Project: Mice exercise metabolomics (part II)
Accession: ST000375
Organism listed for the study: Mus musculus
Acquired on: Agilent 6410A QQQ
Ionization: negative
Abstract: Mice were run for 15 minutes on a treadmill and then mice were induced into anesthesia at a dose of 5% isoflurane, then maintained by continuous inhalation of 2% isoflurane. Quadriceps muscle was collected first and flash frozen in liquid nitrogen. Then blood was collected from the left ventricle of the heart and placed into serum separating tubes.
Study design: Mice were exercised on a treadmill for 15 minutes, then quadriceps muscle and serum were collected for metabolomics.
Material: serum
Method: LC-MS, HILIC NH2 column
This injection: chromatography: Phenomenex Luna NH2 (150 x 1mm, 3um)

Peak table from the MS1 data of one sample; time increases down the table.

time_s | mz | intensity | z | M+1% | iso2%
314 | 170.834 | 9.7e2 | - | - | -
316 | 330.975 | 1.2e3 | - | - | -
316 | 380.976 | 1.0e3 | - | - | -
317 | 209.070 | 1.5e3 | - | - | -
317 | 194.909 | 1.4e3 | - | - | -
317 | 330.081 | 1.0e3 | - | - | -
317 | 261.133 | 8.9e2 | - | - | -
317 | 418.078 | 7.1e2 | - | - | -
319 | 325.022 | 1.2e3 | - | - | -
320 | 339.036 | 1.3e3 | 1 | 28 | -
320 | 286.108 | 1.1e3 | - | - | -
320 | 126.906 | 9.1e2 | - | - | -
320 | 275.109 | 8.5e2 | - | - | -
320 | 195.035 | 7.7e2 | - | - | -
321 | 233.925 | 7.2e2 | - | - | -
322 | 694.961 | 9.1e2 | - | - | -
322 | 173.959 | 9.0e2 | - | - | -
323 | 199.806 | 9.7e2 | - | - | -
323 | 276.053 | 8.8e2 | - | - | -
324 | 199.809 | 9.8e2 | - | - | -
324 | 135.972 | 7.9e2 | - | - | -
325 | 136.893 | 8.6e2 | - | - | -
325 | 174.060 | 7.4e2 | - | - | -
325 | 344.983 | 7.2e2 | - | - | -
325 | 287.105 | 7.0e2 | - | - | -
326 | 286.914 | 1.5e3 | - | - | -
326 | 286.103 | 1.0e3 | - | - | -
326 | 277.051 | 8.0e2 | - | - | -
327 | 288.912 | 7.8e2 | - | - | -
327 | 198.957 | 7.4e2 | - | - | -
327 | 353.135 | 7.0e2 | - | - | -
328 | 194.988 | 8.9e2 | - | - | -
330 | 330.083 | 9.5e2 | - | - | -
331 | 313.182 | 1.0e3 | - | - | -
331 | 644.958 | 7.8e2 | - | - | -
331 | 244.988 | 7.0e2 | - | - | -
332 | 121.032 | 1.1e3 | - | - | -
332 | 325.028 | 1.0e3 | - | - | -
332 | 138.021 | 7.4e2 | - | - | -
334 | 329.100 | 9.3e2 | - | - | -
335 | 263.059 | 1.7e3 | - | - | -
335 | 241.222 | 9.1e2 | - | - | -
335 | 250.041 | 8.4e2 | - | - | -
336 | 326.029 | 9.2e2 | - | - | -
336 | 331.099 | 9.1e2 | - | - | -
337 | 194.907 | 1.2e3 | - | - | -
337 | 161.843 | 8.4e2 | - | - | -
337 | 235.181 | 8.3e2 | - | - | -
337 | 365.032 | 7.9e2 | - | - | -
339 | 180.994 | 1.4e3 | - | - | -
339 | 286.102 | 1.2e3 | - | - | -
339 | 330.977 | 1.1e3 | - | - | -
340 | 269.250 | 8.4e2 | - | - | -
341 | 326.033 | 1.1e3 | - | - | -
341 | 257.929 | 7.6e2 | - | - | -
341 | 195.038 | 7.3e2 | - | - | -
342 | 159.846 | 9.4e2 | - | - | -
342 | 494.970 | 7.1e2 | - | - | -
343 | 281.250 | 8.9e2 | - | - | -
345 | 177.043 | 1.4e3 | - | - | -
345 | 286.106 | 1.0e3 | - | - | -
345 | 487.300 | 1.0e3 | 1 | 29 | -
345 | 344.979 | 7.8e2 | - | - | -
345 | 250.044 | 7.7e2 | - | - | -
346 | 286.912 | 1.3e3 | - | - | -
346 | 329.096 | 1.2e3 | - | - | -
346 | 276.053 | 1.0e3 | - | - | -
346 | 649.072 | 8.9e2 | - | - | -
347 | 806.989 | 1.3e3 | - | - | -
347 | 316.061 | 7.7e2 | - | - | -
348 | 241.218 | 1.1e3 | - | - | -
348 | 314.906 | 8.0e2 | - | - | -
349 | 330.085 | 9.6e2 | - | - | -
349 | 315.255 | 7.9e2 | - | - | -
349 | 331.109 | 7.2e2 | - | - | -
350 | 293.178 | 7.4e2 | - | - | -
351 | 211.065 | 1.0e3 | - | - | -
351 | 194.989 | 8.1e2 | - | - | -
351 | 271.161 | 7.8e2 | - | - | -
352 | 174.957 | 8.3e2 | - | - | -
352 | 644.964 | 7.2e2 | - | - | -
352 | 198.958 | 7.2e2 | - | - | -
353 | 253.217 | 7.3e2 | - | - | -
354 | 394.980 | 7.5e2 | - | - | -
356 | 694.957 | 1.0e3 | - | - | -
356 | 444.977 | 8.9e2 | - | - | -
356 | 649.077 | 8.2e2 | - | - | -
356 | 172.830 | 7.7e2 | - | - | -
357 | 248.047 | 1.9e3 | - | - | -
357 | 261.135 | 8.9e2 | - | - | -
358 | 116.965 | 9.9e2 | - | - | -
358 | 351.227 | 7.3e2 | - | - | -
360 | 257.925 | 7.7e2 | - | - | -
360 | 198.954 | 7.6e2 | - | - | -
361 | 180.991 | 1.5e3 | - | - | -
363 | 345.091 | 1.5e3 | - | - | -
364 | 262.064 | 1.1e3 | - | - | -
364 | 241.216 | 8.4e2 | - | - | -
364 | 494.970 | 7.6e2 | - | - | -
365 | 209.072 | 1.3e3 | - | - | -
